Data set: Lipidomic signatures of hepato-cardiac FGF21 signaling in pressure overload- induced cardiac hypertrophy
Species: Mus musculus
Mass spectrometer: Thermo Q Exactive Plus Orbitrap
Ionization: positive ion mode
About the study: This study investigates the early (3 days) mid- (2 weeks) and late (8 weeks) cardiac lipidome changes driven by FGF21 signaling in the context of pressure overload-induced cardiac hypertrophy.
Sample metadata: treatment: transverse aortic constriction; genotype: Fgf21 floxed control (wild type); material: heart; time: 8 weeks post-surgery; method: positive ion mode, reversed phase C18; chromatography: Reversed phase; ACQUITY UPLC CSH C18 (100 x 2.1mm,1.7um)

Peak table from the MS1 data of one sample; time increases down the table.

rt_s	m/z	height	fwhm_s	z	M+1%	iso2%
608	319.2608	4.2e5	19	-	-	-
608	186.1280	4.0e5	23	-	-	-
610	728.5604	8.4e5	9	-	-	-
610	758.5712	6.4e5	11	-	-	-
610	321.2537	4.9e5	49	-	-	-
610	239.1584	4.8e5	143	-	-	-
610	617.4675	4.6e5	36	-	-	-
610	661.4939	4.2e5	13	-	-	-
612	800.5581	5.5e5	9	-	-	-
612	268.2384	4.7e5	9	-	-	-
616	283.2017	4.9e5	17	-	-	-
618	772.6229	8.9e5	23	-	-	-
620	255.1816	5.7e5	75	-	-	-
621	279.1816	4.3e5	23	-	-	-
623	705.5202	4.6e5	15	-	-	-
625	820.5866	1.1e6	11	-	-	-
625	784.5845	5.8e5	10	-	-	-
625	256.1909	5.1e5	41	-	-	-
625	157.0973	4.6e5	8	-	-	-
627	237.1236	5.9e5	28	-	-	-
627	321.2761	5.1e5	17	-	-	-
627	253.2104	4.7e5	21	-	-	-
627	806.5707	4.0e5	15	-	-	-
629	193.1451	6.0e5	290	-	-	-
629	178.1077	4.8e5	37	-	-	-
631	265.1659	4.2e5	69	-	-	-
635	843.6599	8.2e5	11	-	-	-
635	835.6051	4.5e5	22	-	-	-
636	320.2808	4.5e5	15	-	-	-
638	826.5733	5.8e5	19	-	-	-
638	846.6708	5.2e5	10	-	-	-
640	202.1804	5.0e5	21	-	-	-
642	826.6335	5.3e5	8	-	-	-
644	396.3322	4.5e5	45	-	-	-
646	321.2537	5.0e5	30	-	-	-
646	308.1969	4.4e5	30	-	-	-
648	262.1551	4.9e5	157	-	-	-
648	307.2492	4.5e5	21	-	-	-
648	170.1371	4.4e5	11	-	-	-
648	275.1755	4.3e5	30	-	-	-
648	749.5464	3.9e5	38	-	-	-
650	293.2448	5.6e5	153	-	-	-
650	198.1967	4.3e5	13	-	-	-
655	162.1117	6.1e5	191	-	-	-
655	320.2809	5.1e5	45	-	-	-
655	230.1865	4.4e5	24	-	-	-
655	293.1859	4.3e5	13	-	-	-
657	617.4676	4.2e5	17	-	-	-
659	186.1280	4.1e5	32	-	-	-
659	209.2015	4.0e5	13	-	-	-
661	864.6493	5.7e5	15	-	-	-
661	262.2000	5.6e5	197	-	-	-
661	187.1233	5.2e5	178	-	-	-
661	224.1870	4.9e5	22	-	-	-
661	162.1028	4.1e5	30	-	-	-
663	730.5763	6.3e5	13	-	-	-
665	307.2016	4.6e5	81	-	-	-
665	228.1498	4.6e5	79	-	-	-
667	183.1574	4.9e5	165	-	-	-
668	152.0709	4.2e5	13	-	-	-
670	304.2020	4.7e5	84	-	-	-
670	705.5201	4.4e5	45	-	-	-
672	201.1389	6.6e5	234	-	-	-
672	244.2020	6.3e5	286	-	-	-
674	213.1236	5.8e5	123	-	-	-
674	254.1500	4.7e5	60	-	-	-
674	283.2381	4.3e5	24	-	-	-
676	268.2383	5.0e5	92	-	-	-
678	774.6578	9.0e5	15	-	-	-
678	636.5571	8.9e5	11	-	-	-
680	162.1029	4.2e5	17	-	-	-
683	768.5528	9.6e5	13	-	-	-
683	241.1659	4.5e5	34	-	-	-
685	861.6709	1.0e6	13	-	-	-
685	285.1810	4.9e5	67	-	-	-
687	840.6497	6.0e5	13	-	-	-
687	282.2176	5.9e5	133	-	-	-
687	331.2493	4.6e5	66	-	-	-
687	170.1371	4.6e5	30	-	-	-
687	152.0709	4.1e5	11	-	-	-
689	211.1918	1.1e6	248	-	-	-
689	285.3345	5.7e5	147	-	-	-
689	171.1130	5.4e5	215	-	-	-
689	661.4937	4.2e5	22	-	-	-
689	187.1079	4.0e5	13	-	-	-
691	253.2387	6.5e5	248	-	-	-
691	228.1498	4.8e5	49	-	-	-
693	279.1816	4.8e5	67	-	-	-
693	188.1648	3.7e5	11	-	-	-
698	222.1678	8.6e5	17	-	-	-
700	198.1968	4.5e5	45	-	-	-
702	263.1948	4.5e5	11	-	-	-
704	223.1556	5.4e5	144	-	-	-
704	265.2102	5.1e5	78	-	-	-
704	259.1654	4.2e5	28	-	-	-
706	795.6367	6.0e5	13	-	-	-
706	202.1804	4.4e5	69	-	-	-
708	772.5866	1.1e6	15	-	-	-
708	242.2057	6.7e5	242	-	-	-
708	831.6965	6.6e5	10	-	-	-
708	184.0737	5.3e5	15	-	-	-
708	293.1860	5.3e5	58	-	-	-
708	262.2028	4.7e5	24	-	-	-
710	170.1372	5.3e5	13	-	-	-
710	178.1077	5.0e5	136	-	-	-
710	275.1755	4.7e5	30	-	-	-
710	272.2122	4.4e5	13	-	-	-
710	242.1501	4.3e5	19	-	-	-
710	189.1026	3.7e5	21	-	-	-
712	157.0974	3.9e5	21	-	-	-
713	159.1211	4.3e5	17	-	-	-
715	245.1942	5.2e5	34	-	-	-
715	152.1265	4.7e5	113	-	-	-
715	880.6223	4.3e5	9	-	-	-
715	193.1613	3.9e5	28	-	-	-
717	224.1870	5.2e5	69	-	-	-
717	834.6019	4.5e5	9	-	-	-
717	158.1371	3.8e5	13	-	-	-
719	396.3323	5.0e5	49	-	-	-
719	265.1660	3.9e5	15	-	-	-
721	241.1659	4.7e5	39	-	-	-
721	283.2381	4.6e5	69	-	-	-
721	335.2442	4.2e5	32	-	-	-
723	212.1477	5.6e5	167	-	-	-
723	252.1820	5.5e5	135	-	-	-
723	159.1130	5.2e5	79	-	-	-
723	257.1497	4.8e5	41	-	-	-
723	252.1788	4.0e5	9	-	-	-
724	275.1755	4.1e5	13	-	-	-
726	304.2021	5.4e5	24	-	-	-
726	661.4937	4.0e5	11	-	-	-
728	772.5867	8.2e5	9	-	-	-
730	265.1660	4.1e5	11	-	-	-
732	186.1280	4.1e5	35	-	-	-
734	255.1816	6.0e5	138	-	-	-
736	209.2015	4.5e5	47	-	-	-
739	180.1579	4.6e5	26	-	-	-
741	279.2293	3.5e5	23	-	-	-
743	285.1810	5.0e5	30	-	-	-
745	308.1969	5.4e5	17	-	-	-
745	275.1755	4.3e5	39	-	-	-
747	202.1189	4.9e5	108	-	-	-
751	307.2129	4.7e5	71	-	-	-
752	254.1500	4.9e5	41	-	-	-
752	272.2122	4.3e5	28	-	-	-
752	211.1556	4.2e5	22	-	-	-
752	221.2015	4.1e5	15	-	-	-
754	280.2383	4.3e5	23	-	-	-
754	187.1079	3.9e5	24	-	-	-
754	295.2605	3.7e5	17	-	-	-
756	180.1578	4.3e5	13	-	-	-
758	304.2384	5.8e5	148	-	-	-
760	230.1865	4.5e5	73	-	-	-
762	269.1762	5.5e5	114	-	-	-
762	181.1450	4.8e5	71	-	-	-
762	159.1130	4.7e5	47	-	-	-
762	152.1265	4.7e5	47	-	-	-
762	310.2239	3.8e5	13	-	-	-
764	686.5729	8.3e5	7	-	-	-
764	704.5599	5.3e5	7	-	-	-
764	307.2493	5.0e5	120	-	-	-
766	268.2383	5.2e5	21	-	-	-
766	265.1660	4.8e5	30	-	-	-
767	197.2015	7.0e5	216	-	-	-
767	198.1968	4.6e5	26	-	-	-
767	193.1612	4.3e5	24	-	-	-
767	308.1970	4.1e5	13	-	-	-
769	300.2071	5.7e5	254	-	-	-
769	241.1660	4.5e5	28	-	-	-
769	228.1345	3.9e5	26	-	-	-
771	209.1762	6.1e5	240	-	-	-
771	185.2014	5.8e5	219	-	-	-
771	202.1804	4.5e5	24	-	-	-
771	749.5465	3.7e5	15	-	-	-
773	224.1870	4.5e5	15	-	-	-
784	163.0868	5.0e5	78	-	-	-
786	573.4412	6.2e5	57	-	-	-
788	705.5201	7.6e5	37	-	-	-
788	261.2425	5.3e5	217	-	-	-
790	834.6017	6.8e5	22	-	-	-
792	924.6480	4.7e5	17	-	-	-
794	340.3939	1.1e6	28	-	-	-
794	321.2538	5.8e5	95	-	-	-
794	293.1972	5.4e5	231	-	-	-
797	290.1864	6.5e5	267	-	-	-
799	338.3418	7.1e5	28	-	-	-
799	162.1029	5.2e5	32	-	-	-
799	272.1758	5.1e5	26	-	-	-
801	162.1125	9.8e5	61	-	-	-
803	319.2494	6.7e5	213	-	-	-
803	188.1648	5.6e5	16	-	-	-
805	293.2448	5.7e5	26	-	-	-
805	282.2177	5.5e5	22	-	-	-
807	155.1546	6.1e5	267	-	-	-
807	257.1498	4.8e5	11	-	-	-
808	193.1613	5.3e5	27	-	-	-
810	642.6308	8.8e5	33	-	-	-
812	816.7213	6.0e5	13	-	-	-
814	685.6255	9.4e5	33	-	-	-
816	983.8769	9.3e5	37	1	81	-
818	238.1800	5.7e5	11	-	-	-
818	1098.9775	5.3e5	15	-	-	-
823	663.4549	8.9e5	50	-	-	-
823	224.1870	6.4e5	42	-	-	-
825	228.1498	6.1e5	93	-	-	-
825	197.2016	5.8e5	7	-	-	-
825	293.2447	5.8e5	16	-	-	-
825	291.2373	5.5e5	15	-	-	-
827	664.6251	6.6e5	22	-	-	-
830	638.6094	1.0e6	50	-	-	-
830	307.2493	5.9e5	42	-	-	-
832	844.6804	7.3e5	7	-	-	-
832	183.1574	5.7e5	35	-	-	-
834	236.1398	5.1e5	15	-	-	-
836	722.5286	8.8e5	40	-	-	-
836	666.6410	7.4e5	61	-	-	-
836	284.2123	5.5e5	18	-	-	-
838	238.1994	5.8e5	11	-	-	-
839	252.1789	6.5e5	33	-	-	-
839	282.2177	6.5e5	53	-	-	-
839	171.1131	6.3e5	75	-	-	-
839	272.2122	5.3e5	13	-	-	-
841	213.1680	8.1e5	303	-	-	-
841	236.2122	6.4e5	47	-	-	-
845	173.1077	6.4e5	20	-	-	-
845	275.1755	5.7e5	71	-	-	-
845	233.1288	5.5e5	9	-	-	-
847	159.1130	6.7e5	16	-	-	-
847	259.1654	5.7e5	40	-	-	-
849	257.1497	5.8e5	29	-	-	-
849	699.2568	5.5e5	9	-	-	-
850	285.1810	6.8e5	110	-	-	-
854	304.2021	7.2e5	38	-	-	-
854	256.1657	7.2e5	38	-	-	-
854	571.4150	7.1e5	40	-	-	-
854	152.1436	6.8e5	334	-	-	-
854	340.3939	6.8e5	23	-	-	-
854	224.1870	6.8e5	36	-	-	-
854	236.1397	6.5e5	13	-	-	-
854	573.4412	6.4e5	20	-	-	-
854	255.1816	6.1e5	62	-	-	-
854	188.1648	6.1e5	34	-	-	-
854	321.2538	6.1e5	45	-	-	-
854	183.1574	5.6e5	14	-	-	-
859	262.2028	6.1e5	62	-	-	-
861	187.1233	6.4e5	43	-	-	-
865	280.2213	5.6e5	27	-	-	-
865	235.1889	5.6e5	9	-	-	-
867	155.1546	7.1e5	38	-	-	-
867	272.2123	5.6e5	11	-	-	-
868	185.1732	7.7e5	370	-	-	-
868	178.1077	7.4e5	74	-	-	-
868	228.1345	6.7e5	51	-	-	-
868	160.0970	6.2e5	42	-	-	-
872	307.2493	6.6e5	29	-	-	-
874	335.2442	8.4e5	65	-	-	-
874	243.1858	8.0e5	98	-	-	-
874	293.2449	7.7e5	43	-	-	-
874	236.2122	6.9e5	29	-	-	-
874	276.2264	6.8e5	47	-	-	-
876	224.1838	9.4e5	155	-	-	-
876	209.1762	7.9e5	139	-	-	-
876	173.1077	7.8e5	32	-	-	-
877	181.1702	8.9e5	566	-	-	-
877	269.1762	7.4e5	96	-	-	-
877	317.2451	6.1e5	45	-	-	-
881	252.1788	6.5e5	27	-	-	-
885	183.1574	6.9e5	16	-	-	-
885	255.1816	6.4e5	9	-	-	-
886	202.1804	5.8e5	14	-	-	-
888	321.2538	7.2e5	47	-	-	-
888	188.1648	6.7e5	16	-	-	-
888	152.1436	6.4e5	33	-	-	-
888	279.1817	6.3e5	13	-	-	-
890	243.1858	6.5e5	16	-	-	-
892	236.1398	6.9e5	22	-	-	-
892	275.1755	6.6e5	27	-	-	-
892	223.1555	6.2e5	25	-	-	-
892	262.2028	5.9e5	16	-	-	-
892	257.1497	5.8e5	16	-	-	-
892	263.1948	5.8e5	22	-	-	-
892	702.6237	5.5e5	13	-	-	-
894	187.1233	6.6e5	33	-	-	-
894	924.6481	6.4e5	9	-	-	-
894	155.1546	6.2e5	14	-	-	-
899	157.0974	6.6e5	14	-	-	-
901	268.2383	6.8e5	9	-	-	-
901	284.2123	6.5e5	18	-	-	-
906	170.1372	6.8e5	185	-	-	-
906	259.1654	6.6e5	45	-	-	-
906	276.2265	6.3e5	25	-	-	-
908	212.1477	8.1e5	123	-	-	-
908	262.1552	7.6e5	127	-	-	-
908	269.1762	6.8e5	13	-	-	-
912	310.2240	6.8e5	112	-	-	-
914	238.1439	7.8e5	403	-	-	-
914	346.2967	6.7e5	22	-	-	-
915	224.1870	6.6e5	25	-	-	-
921	254.1500	8.3e5	158	-	-	-
921	159.1130	7.7e5	20	-	-	-
921	237.1236	7.7e5	289	-	-	-
921	571.4150	7.4e5	47	-	-	-
921	197.2016	6.6e5	13	-	-	-
923	162.0916	9.0e5	164	-	-	-
923	245.1943	7.9e5	195	-	-	-
923	236.2122	7.0e5	18	-	-	-
923	293.2454	7.0e5	14	-	-	-
924	253.2387	9.5e5	252	-	-	-
924	223.1554	8.7e5	37	-	-	-
924	157.1701	7.6e5	374	-	-	-
924	193.0974	7.2e5	69	-	-	-
924	236.1950	7.1e5	18	-	-	-
926	924.6483	7.0e5	25	-	-	-
926	280.2383	6.9e5	13	-	-	-
926	173.1077	6.7e5	25	-	-	-
931	193.1451	8.7e5	271	-	-	-
931	252.1789	8.6e5	47	-	-	-
931	255.1816	7.6e5	41	-	-	-
935	173.1288	7.8e5	413	-	-	-
939	269.1973	8.2e5	473	-	-	-
939	170.1371	7.6e5	16	-	-	-
939	284.2525	7.0e5	18	-	-	-
940	209.1844	8.8e5	409	-	-	-
942	178.0866	6.9e5	46	-	-	-
944	346.2967	6.3e5	21	-	-	-
946	202.1805	6.7e5	9	-	-	-
951	310.2240	7.5e5	57	-	-	-
951	279.1817	6.6e5	7	-	-	-
953	290.1864	8.8e5	198	-	-	-
953	255.1817	6.6e5	20	-	-	-
955	266.1977	1.0e6	227	-	-	-
955	285.3346	9.8e5	311	-	-	-
955	262.2028	9.0e5	43	-	-	-
955	321.2538	8.5e5	32	-	-	-
955	291.2373	7.7e5	25	-	-	-
955	242.1501	7.4e5	25	-	-	-
955	152.1436	7.4e5	64	-	-	-
956	280.2213	7.5e5	39	-	-	-
956	293.2453	7.3e5	11	-	-	-
956	197.2016	7.0e5	21	-	-	-
960	924.6483	6.8e5	45	-	-	-
960	193.1613	6.0e5	9	-	-	-
962	573.4413	8.9e5	262	-	-	-
963	269.1762	6.8e5	36	-	-	-
965	236.1398	6.6e5	14	-	-	-
969	224.1838	8.8e5	52	-	-	-
969	197.1845	6.7e5	14	-	-	-
969	163.1080	6.3e5	21	-	-	-
971	272.1759	7.2e5	16	-	-	-
971	211.1556	6.5e5	14	-	-	-
972	268.2384	7.0e5	18	-	-	-
974	279.1817	7.9e5	61	-	-	-
976	180.1579	6.2e5	20	-	-	-
978	284.2123	7.0e5	45	-	-	-
980	183.1574	7.6e5	25	-	-	-
980	157.1701	7.5e5	96	-	-	-
980	262.2029	6.4e5	9	-	-	-
981	236.1950	6.4e5	25	-	-	-
983	280.2383	6.7e5	30	-	-	-
985	482.4058	6.4e5	22	-	-	-
987	152.1266	6.4e5	55	-	-	-
988	197.2016	7.0e5	16	-	-	-
990	155.1546	7.5e5	50	-	-	-
992	263.1948	5.9e5	18	-	-	-
994	178.1592	9.1e5	430	-	-	-
994	159.1130	7.3e5	66	-	-	-
994	291.2373	6.4e5	32	-	-	-
996	310.2126	6.3e5	28	-	-	-
996	255.1816	6.2e5	13	-	-	-
996	233.1287	6.0e5	13	-	-	-
997	202.1078	6.3e5	11	-	-	-
997	202.1804	6.3e5	18	-	-	-
997	284.1970	6.2e5	18	-	-	-
999	257.1498	6.1e5	7	-	-	-
1003	157.0973	6.3e5	38	-	-	-
1003	205.1615	5.6e5	12	-	-	-
1006	297.2288	7.7e5	36	-	-	-
1006	236.2122	7.4e5	52	-	-	-
1006	308.1970	7.1e5	9	-	-	-
1006	268.2383	6.8e5	45	-	-	-
1008	211.1556	6.7e5	23	-	-	-
1010	313.2123	6.8e5	9	-	-	-
1010	185.2015	5.8e5	12	-	-	-
1012	168.1215	7.2e5	41	-	-	-
1014	257.1497	7.0e5	27	-	-	-
1014	295.2492	6.1e5	25	-	-	-
1015	236.1950	6.8e5	27	-	-	-
1017	238.1994	6.8e5	18	-	-	-
1019	187.1233	7.8e5	187	-	-	-
1019	259.1654	7.2e5	98	-	-	-
1019	209.1762	6.3e5	30	-	-	-
1019	197.1845	6.2e5	28	-	-	-
1021	284.2122	6.7e5	11	-	-	-
1021	202.1077	6.6e5	14	-	-	-
1026	155.1546	7.5e5	18	-	-	-
1026	272.2122	6.4e5	39	-	-	-
1028	243.1858	7.9e5	132	-	-	-
1028	266.1977	7.7e5	23	-	-	-
1028	793.5730	7.2e5	14	-	-	-
1028	272.1970	7.1e5	20	-	-	-
